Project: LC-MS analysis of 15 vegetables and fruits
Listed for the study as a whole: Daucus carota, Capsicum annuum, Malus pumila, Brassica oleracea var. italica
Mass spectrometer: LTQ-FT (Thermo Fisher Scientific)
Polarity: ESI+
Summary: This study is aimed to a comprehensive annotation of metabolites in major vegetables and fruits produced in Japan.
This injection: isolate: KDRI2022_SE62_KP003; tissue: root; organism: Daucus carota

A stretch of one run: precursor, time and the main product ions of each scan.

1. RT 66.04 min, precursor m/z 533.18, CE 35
strong (>30%): 515.12 202.07 395.22 353.17 363.17 501.07
medium (5-30%): 215.05 458.90 185.04 331.97 502.25 201.34 489.15 216.12 200.17 253.22 364.20 473.39

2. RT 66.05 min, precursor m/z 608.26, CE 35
strong (>30%): 549.21 420.27 480.24 534.25
medium (5-30%): 419.31 474.32 479.29 531.34 591.41 548.15 317.29 268.22 431.52
weak (<5%): 290.13 299.34 274.34 291.26 344.42

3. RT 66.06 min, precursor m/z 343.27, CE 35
strong (>30%): 240.18 325.19
weak (<5%): 307.16

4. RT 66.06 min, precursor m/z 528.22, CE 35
strong (>30%): 341.11
medium (5-30%): 510.33 225.08 275.25 216.91 493.40 189.01 426.81 482.05 503.48 478.73 447.52
weak (<5%): 294.21 267.23 353.29 454.43 384.38 348.18

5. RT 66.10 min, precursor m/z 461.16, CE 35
strong (>30%): 323.15 291.13
medium (5-30%): 443.39
weak (<5%): 136.87 432.87 442.20 160.81 168.99 419.90 427.28 311.69 398.17 338.90 299.08 404.49 431.19 157.15 415.27

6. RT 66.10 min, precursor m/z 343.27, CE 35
strong (>30%): 240.23 325.21
weak (<5%): 307.18 247.29

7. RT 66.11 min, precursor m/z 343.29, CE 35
strong (>30%): 240.19 325.21
weak (<5%): 307.31

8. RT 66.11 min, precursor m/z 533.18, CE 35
strong (>30%): 201.98 395.30 514.66 515.42 501.00 353.12 363.21
medium (5-30%): 517.70 518.35 215.24 403.13 203.07 200.97 362.08 185.13 459.28 354.22 321.02

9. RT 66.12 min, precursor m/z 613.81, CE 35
strong (>30%): 595.46 596.15 555.37 467.39 443.21 533.24 568.32 410.09 485.89
medium (5-30%): 327.20 251.10 383.16 223.07 556.17 457.33 382.34 489.49 421.24

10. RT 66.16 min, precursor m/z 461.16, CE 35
strong (>30%): 323.21 291.11
medium (5-30%): 160.97
weak (<5%): 443.08 137.09 369.20 373.25 442.12 329.10 199.14 313.29 429.16 398.34

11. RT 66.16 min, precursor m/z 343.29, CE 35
strong (>30%): 240.19 325.20
weak (<5%): 307.19

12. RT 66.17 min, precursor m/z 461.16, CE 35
strong (>30%): 324.22 323.34
medium (5-30%): 399.27 444.20 292.21 291.32 160.94 421.11 343.04 429.36
weak (<5%): 374.04 345.15 359.09 153.09 211.27 341.25 352.25 270.11
